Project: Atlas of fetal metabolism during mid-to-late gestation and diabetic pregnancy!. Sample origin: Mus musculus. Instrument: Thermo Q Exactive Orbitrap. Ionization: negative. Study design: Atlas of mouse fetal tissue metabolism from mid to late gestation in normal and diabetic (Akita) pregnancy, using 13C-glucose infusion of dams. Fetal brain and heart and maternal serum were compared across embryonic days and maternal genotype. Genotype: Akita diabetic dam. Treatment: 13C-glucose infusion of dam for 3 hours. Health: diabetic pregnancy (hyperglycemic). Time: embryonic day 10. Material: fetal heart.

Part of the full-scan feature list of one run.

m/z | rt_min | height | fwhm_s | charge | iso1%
91.0294 | 23.40 | 1.1e4 | 65 | - | -
101.0592 | 23.46 | 3.3e5 | 994 | - | -
182.9760 | 23.46 | 1.5e4 | 239 | - | -
330.8934 | 23.46 | 1.3e4 | 93 | - | -
282.9096 | 23.46 | 1.1e4 | 144 | - | -
137.9389 | 23.58 | 3.0e5 | 42 | - | -
184.9515 | 23.64 | 2.6e4 | 152 | - | -
182.9808 | 23.64 | 1.2e4 | 18 | - | -
360.8866 | 23.64 | 1.2e4 | 193 | - | -
224.9291 | 23.70 | 3.1e4 | 125 | - | -
182.9271 | 23.70 | 1.7e4 | 50 | - | -
101.0592 | 23.82 | 3.3e5 | 29 | - | -
141.9361 | 23.82 | 1.3e4 | 147 | - | -
166.0469 | 23.82 | 1.2e4 | 22 | - | -
373.9799 | 23.82 | 1.1e4 | 213 | - | -
396.0240 | 23.88 | 3.0e4 | 151 | - | -
219.9386 | 23.88 | 1.5e4 | 158 | - | -
374.0423 | 23.88 | 1.1e4 | 137 | - | -
182.9374 | 23.94 | 6.8e4 | 61 | - | -
184.9365 | 23.94 | 6.5e4 | 122 | - | -
186.9320 | 23.94 | 2.7e4 | 136 | - | -
166.0306 | 23.94 | 2.0e4 | 61 | - | -
136.9407 | 23.94 | 1.1e4 | 108 | - | -
139.9365 | 24.00 | 4.8e4 | 119 | - | -
167.0522 | 24.00 | 1.8e4 | 89 | - | -
109.9403 | 24.00 | 1.3e4 | 137 | - | -
398.0194 | 24.00 | 1.2e4 | 172 | - | -
137.9389 | 24.12 | 3.3e5 | 98 | - | -
184.9883 | 24.12 | 3.0e4 | 51 | - | -
166.0772 | 24.12 | 2.5e4 | 33 | - | -
258.9199 | 24.12 | 2.0e4 | 183 | - | -
298.9122 | 24.18 | 2.6e4 | 179 | - | -
320.8940 | 24.18 | 1.9e4 | 155 | - | -
276.9306 | 24.30 | 1.7e4 | 196 | - | -
166.0599 | 24.30 | 1.6e4 | 33 | - | -
237.1331 | 24.30 | 1.3e4 | 58 | - | -
169.0857 | 24.36 | 1.7e4 | 164 | - | -
182.8973 | 24.42 | 4.7e4 | 44 | - | -
182.9449 | 24.42 | 2.4e4 | 29 | - | -
182.9789 | 24.48 | 2.7e4 | 36 | - | -
184.9939 | 24.48 | 1.1e4 | 165 | - | -
182.9961 | 24.54 | 3.1e4 | 25 | - | -
166.0645 | 24.54 | 2.0e4 | 296 | - | -
166.0595 | 24.54 | 1.8e4 | 93 | - | -
197.9564 | 24.78 | 1.3e4 | 235 | - | -
146.9856 | 24.78 | 1.0e4 | 115 | - | -
184.9863 | 24.85 | 3.1e4 | 25 | - | -
166.0455 | 24.91 | 1.9e4 | 119 | - | -
182.9274 | 24.91 | 1.9e4 | 36 | - | -
182.9893 | 25.03 | 8.5e4 | 43 | - | -
182.9382 | 25.03 | 5.2e4 | 40 | - | -
166.0775 | 25.03 | 2.8e4 | 43 | - | -
169.1217 | 25.03 | 1.2e4 | 265 | - | -
104.9985 | 25.03 | 1.1e4 | 200 | - | -
101.0592 | 25.14 | 3.6e5 | 68 | - | -
182.8959 | 25.26 | 6.5e4 | 18 | - | -
184.9365 | 25.26 | 4.1e4 | 77 | - | -
167.0522 | 25.26 | 1.9e4 | 61 | - | -
77.0129 | 25.26 | 1.9e4 | 186 | - | -
288.1204 | 25.32 | 1.1e4 | 216 | - | -
185.0264 | 25.38 | 2.0e4 | 121 | - | -
183.0296 | 25.44 | 4.4e4 | 28 | - | -
166.0454 | 25.44 | 2.3e4 | 35 | - | -
182.8980 | 25.50 | 4.8e4 | 21 | - | -
79.9554 | 25.50 | 3.3e4 | 243 | - | -
167.0520 | 25.50 | 1.6e4 | 14 | - | -
182.9792 | 25.62 | 2.9e4 | 38 | - | -
182.9980 | 25.67 | 3.3e4 | 21 | - | -
167.0521 | 25.79 | 2.2e4 | 18 | - | -
166.0454 | 25.85 | 2.2e4 | 35 | - | -
182.9375 | 25.97 | 7.5e4 | 17 | - | -
166.0311 | 25.97 | 2.2e4 | 17 | - | -
94.9914 | 26.03 | 2.2e4 | 45 | - | -
182.9559 | 26.08 | 7.8e4 | 109 | - | -
182.9548 | 26.14 | 7.5e4 | 213 | - | -
184.9513 | 26.14 | 2.7e4 | 134 | - | -
183.0280 | 26.20 | 5.9e4 | 117 | - | -
311.2943 | 26.20 | 1.2e4 | 104 | - | -
101.0592 | 26.31 | 3.3e5 | 28 | - | -
182.9908 | 26.31 | 7.6e4 | 21 | - | -
184.9360 | 26.37 | 2.7e4 | 21 | - | -
167.0521 | 26.37 | 2.1e4 | 28 | - | -
182.9871 | 26.43 | 8.2e4 | 73 | - | -
244.1695 | 26.54 | 1.1e4 | 94 | - | -
183.0278 | 26.60 | 5.5e4 | 31 | - | -
182.8951 | 26.66 | 3.7e4 | 31 | - | -
182.9545 | 26.72 | 8.1e4 | 76 | - | -
182.8977 | 26.72 | 5.6e4 | 49 | - | -
184.9527 | 26.72 | 2.3e4 | 55 | - | -
166.0642 | 26.78 | 1.5e4 | 28 | - | -
79.9554 | 26.84 | 3.4e4 | 31 | - | -
182.9368 | 26.95 | 7.5e4 | 17 | - | -
167.0521 | 26.95 | 2.4e4 | 42 | - | -
237.1331 | 26.95 | 1.2e4 | 45 | - | -
166.0384 | 27.06 | 1.3e4 | 35 | - | -
166.0644 | 27.18 | 1.7e4 | 42 | - | -
101.0592 | 27.24 | 3.4e5 | 59 | - | -
182.9433 | 27.24 | 1.7e4 | 62 | - | -
94.9913 | 27.36 | 1.4e4 | 38 | - | -
101.0592 | 27.59 | 3.4e5 | 27 | - | -
167.0520 | 27.64 | 2.1e4 | 31 | - | -
